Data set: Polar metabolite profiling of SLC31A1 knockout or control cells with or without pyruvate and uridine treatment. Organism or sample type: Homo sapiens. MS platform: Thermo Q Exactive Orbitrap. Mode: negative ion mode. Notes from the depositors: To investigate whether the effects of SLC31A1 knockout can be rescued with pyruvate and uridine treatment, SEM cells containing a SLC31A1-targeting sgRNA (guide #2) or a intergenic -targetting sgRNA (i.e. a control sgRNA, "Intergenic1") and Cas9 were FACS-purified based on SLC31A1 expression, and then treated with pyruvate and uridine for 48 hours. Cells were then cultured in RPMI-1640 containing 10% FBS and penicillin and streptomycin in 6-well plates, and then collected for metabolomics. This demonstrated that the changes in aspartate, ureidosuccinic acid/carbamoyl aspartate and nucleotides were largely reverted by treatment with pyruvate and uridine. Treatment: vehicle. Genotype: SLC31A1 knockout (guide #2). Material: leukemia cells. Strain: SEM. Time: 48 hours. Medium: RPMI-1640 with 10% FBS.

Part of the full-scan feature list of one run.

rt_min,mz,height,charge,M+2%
9.46,177.997,8.2e4,-,-
9.46,258.062,7.5e4,-,-
9.49,174.964,6.9e5,-,-
9.49,227.961,3.4e5,-,-
9.49,201.041,3.1e5,-,-
9.49,130.051,2.9e5,-,-
9.49,261.073,2.0e5,-,-
9.49,401.016,1.7e5,-,-
9.49,114.020,1.7e5,-,-
9.49,102.020,1.4e5,-,-
9.49,161.046,1.2e5,-,-
9.49,110.991,1.2e5,-,-
9.49,290.991,1.2e5,-,-
9.49,115.076,1.1e5,-,-
9.49,125.995,8.9e4,-,-
9.49,242.176,8.9e4,-,-
9.49,291.019,8.7e4,-,-
9.51,88.004,6.1e5,-,-
9.51,122.985,3.8e5,-,-
9.51,205.036,3.6e5,-,-
9.51,242.080,2.4e5,-,-
9.51,171.030,2.3e5,-,-
9.51,200.998,1.5e5,-,-
9.51,175.006,1.4e5,-,-
9.51,146.025,1.2e5,-,-
9.51,185.969,1.1e5,-,-
9.51,211.002,9.7e4,-,-
9.51,152.035,8.4e4,-,-
9.51,507.099,8.0e4,-,-
9.51,294.055,8.0e4,-,-
9.53,283.067,1.2e5,-,-
9.54,168.043,1.4e6,-,-
9.54,78.959,6.2e5,-,-
9.54,218.036,3.6e5,-,-
9.54,154.028,3.1e5,-,-
9.54,358.092,1.9e5,-,-
9.54,95.962,1.9e5,-,-
9.54,118.051,1.7e5,-,-
9.54,381.105,1.5e5,-,-
9.54,167.035,1.2e5,-,-
9.54,162.041,1.1e5,-,-
9.56,550.117,5.3e5,1,11
9.56,137.041,9.0e5,-,-
9.56,152.012,2.7e5,-,-
9.56,220.033,1.8e5,-,-
9.56,154.003,1.8e5,-,-
9.56,156.001,1.7e5,-,-
9.56,225.065,1.6e5,-,-
9.56,151.994,1.4e5,-,-
9.56,161.036,1.4e5,-,-
9.56,151.004,1.1e5,-,-
9.56,151.051,1.1e5,-,-
9.56,280.036,1.1e5,-,-
9.56,185.112,8.6e4,-,-
9.58,306.056,4.2e5,-,-
9.58,568.130,1.2e5,1,-
9.58,502.980,1.0e5,-,-
9.58,503.132,1.0e5,-,-
9.58,688.125,7.8e4,-,-
9.59,374.086,7.1e5,1,-
9.59,132.030,5.7e5,-,-
9.59,251.024,3.6e5,-,-
9.59,153.990,2.3e5,-,-
9.59,118.999,1.8e5,-,-
9.59,155.035,1.6e5,-,-
9.59,185.987,1.6e5,-,-
9.59,213.002,1.6e5,-,-
9.59,136.994,1.6e5,-,-
9.59,138.986,1.4e5,-,-
9.59,123.056,1.3e5,-,-
9.59,112.004,1.2e5,-,-
9.59,525.037,1.1e5,-,-
9.59,258.985,9.8e4,-,-
9.59,197.057,9.2e4,-,-
9.59,113.036,9.1e4,-,-
9.59,165.067,8.4e4,-,-
9.59,154.994,7.8e4,-,-
9.59,312.086,7.7e4,-,-
9.61,319.031,1.3e6,1,-
9.61,307.065,9.9e5,1,5
9.61,71.014,6.9e5,-,-
9.61,686.125,5.1e5,1,-
9.61,433.081,3.1e5,-,-
9.61,76.012,2.9e5,-,-
9.61,393.068,2.9e5,-,-
9.61,477.069,2.8e5,-,-
9.61,197.978,2.2e5,-,-
9.61,432.081,1.5e5,-,-
9.61,121.041,1.1e5,-,-
9.61,154.048,9.1e4,-,-
9.61,268.076,9.0e4,-,-
9.61,114.056,8.7e4,-,-
9.61,226.084,8.4e4,-,-
9.61,417.068,8.1e4,-,-
9.64,153.946,1.0e5,-,-
9.64,300.050,1.0e5,-,-
9.64,247.094,8.5e4,-,-
9.66,431.077,6.8e5,-,-
9.66,475.067,5.7e5,1,-
9.66,487.094,2.2e5,-,-
